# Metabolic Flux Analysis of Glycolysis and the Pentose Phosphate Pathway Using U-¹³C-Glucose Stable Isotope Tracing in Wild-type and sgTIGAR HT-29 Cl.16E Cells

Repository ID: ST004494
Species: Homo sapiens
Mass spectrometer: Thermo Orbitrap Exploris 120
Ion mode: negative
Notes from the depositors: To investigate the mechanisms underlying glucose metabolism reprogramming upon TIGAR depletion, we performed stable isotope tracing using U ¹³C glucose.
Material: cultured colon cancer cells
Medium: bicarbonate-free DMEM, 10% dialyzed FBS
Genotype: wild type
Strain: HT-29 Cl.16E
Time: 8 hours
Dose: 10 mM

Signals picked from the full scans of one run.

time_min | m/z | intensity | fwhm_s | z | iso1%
0.40 | 774.5667 | 9.4e5 | 4 | 1 | 54
0.40 | 814.5604 | 8.3e5 | 4 | - | -
0.40 | 840.5757 | 6.1e5 | 4 | - | -
0.40 | 774.5443 | 4.9e5 | 3 | - | -
0.40 | 898.5788 | 4.8e5 | 3 | 1 | 37
0.40 | 271.2867 | 4.3e5 | 3 | - | -
0.40 | 90.7313 | 4.3e5 | 4 | - | -
0.40 | 786.5289 | 3.8e5 | 2 | - | -
0.40 | 800.5857 | 3.7e5 | 3 | - | -
0.40 | 890.5913 | 3.3e5 | 3 | - | -
0.40 | 653.2654 | 2.9e5 | 2 | 1 | 61
0.40 | 778.5596 | 2.9e5 | 5 | - | -
0.40 | 323.2204 | 2.6e5 | 2 | - | -
0.40 | 381.1342 | 2.3e5 | 2 | - | -
0.40 | 237.2352 | 2.3e5 | 3 | - | -
0.40 | 356.2628 | 1.7e6 | 3 | 1 | 29
0.40 | 746.5132 | 1.6e6 | 4 | 1 | 48
0.40 | 720.4976 | 1.4e6 | 4 | 1 | 60
0.40 | 722.5137 | 1.0e6 | 3 | - | -
0.40 | 804.6110 | 9.8e5 | 5 | - | -
0.40 | 804.5771 | 9.1e5 | 4 | 1 | 46
0.40 | 764.5447 | 9.0e5 | 4 | 1 | 64
0.40 | 748.5278 | 8.9e5 | 4 | - | -
0.40 | 833.6342 | 6.7e5 | 4 | 1 | 46
0.40 | 802.5600 | 6.7e5 | 4 | 1 | 52
0.40 | 830.5920 | 5.8e5 | 5 | 1 | 62
0.40 | 149.0608 | 5.5e5 | 3 | - | -
0.40 | 832.6319 | 5.4e5 | 4 | - | -
0.40 | 152.0353 | 5.3e5 | 1 | - | -
0.40 | 866.5915 | 4.8e5 | 5 | - | -
0.40 | 239.2419 | 4.6e5 | 2 | - | -
0.40 | 422.3275 | 4.1e5 | 2 | - | -
0.40 | 801.5921 | 3.0e5 | 4 | - | -
0.40 | 238.0720 | 2.6e5 | 2 | - | -
0.40 | 208.0727 | 2.4e5 | 1 | - | -
0.40 | 461.2940 | 2.3e5 | 3 | - | -
0.40 | 374.2372 | 2.1e5 | 2 | - | -
0.41 | 342.2471 | 2.0e6 | 3 | 1 | 24
0.41 | 297.2435 | 1.9e6 | 4 | 1 | 22
0.41 | 141.0170 | 1.7e6 | 2 | - | -
